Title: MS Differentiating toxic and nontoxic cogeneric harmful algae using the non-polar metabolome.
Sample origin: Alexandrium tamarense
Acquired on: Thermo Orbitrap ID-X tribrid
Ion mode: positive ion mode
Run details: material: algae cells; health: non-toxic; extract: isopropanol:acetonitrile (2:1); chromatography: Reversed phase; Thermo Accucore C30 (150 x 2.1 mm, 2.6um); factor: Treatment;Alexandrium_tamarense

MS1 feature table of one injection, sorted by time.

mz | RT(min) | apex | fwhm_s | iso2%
728.425 | 2.46 | 9.6e5 | 3 | -
774.552 | 2.46 | 7.9e5 | 3 | 22
430.353 | 2.46 | 6.5e5 | 3 | -
882.586 | 2.46 | 6.4e5 | 4 | -
782.542 | 2.46 | 4.9e5 | 5 | -
325.271 | 2.46 | 4.4e5 | 2 | -
561.418 | 2.46 | 4.4e5 | 2 | -
926.636 | 2.47 | 2.3e6 | 4 | 25
778.526 | 2.47 | 1.7e6 | 3 | -
303.289 | 2.47 | 1.1e6 | 3 | -
900.620 | 2.47 | 7.7e5 | 2 | -
798.479 | 2.47 | 6.1e5 | 3 | -
608.473 | 2.47 | 5.4e5 | 3 | -
320.316 | 2.47 | 4.0e5 | 3 | -
866.578 | 2.48 | 4.0e6 | 3 | 15
746.521 | 2.48 | 1.7e6 | 4 | -
696.526 | 2.48 | 1.0e6 | 3 | -
384.347 | 2.48 | 8.5e5 | 13 | -
742.526 | 2.48 | 7.2e5 | 3 | -
978.667 | 2.48 | 6.9e5 | 3 | -
409.452 | 2.48 | 6.4e5 | 3 | -
603.444 | 2.48 | 6.3e5 | 4 | -
918.630 | 2.48 | 5.4e5 | 3 | -
704.510 | 2.48 | 4.5e5 | 4 | -
746.557 | 2.48 | 4.3e5 | 3 | -
688.494 | 2.49 | 9.5e5 | 4 | -
559.418 | 2.49 | 7.1e5 | 4 | -
902.395 | 2.49 | 6.9e5 | 3 | -
816.599 | 2.49 | 5.5e5 | 4 | -
930.426 | 2.49 | 4.7e5 | 3 | -
844.437 | 2.50 | 1.9e6 | 3 | 13
760.536 | 2.50 | 1.1e6 | 4 | -
713.462 | 2.50 | 7.6e5 | 3 | 86
660.462 | 2.50 | 5.9e5 | 8 | -
818.505 | 2.50 | 4.9e5 | 4 | -
757.421 | 2.50 | 4.8e5 | 3 | -
816.541 | 2.50 | 4.5e5 | 3 | -
764.487 | 2.51 | 3.8e6 | 3 | 41
844.594 | 2.51 | 7.2e5 | 4 | -
429.405 | 2.51 | 5.5e5 | 8 | -
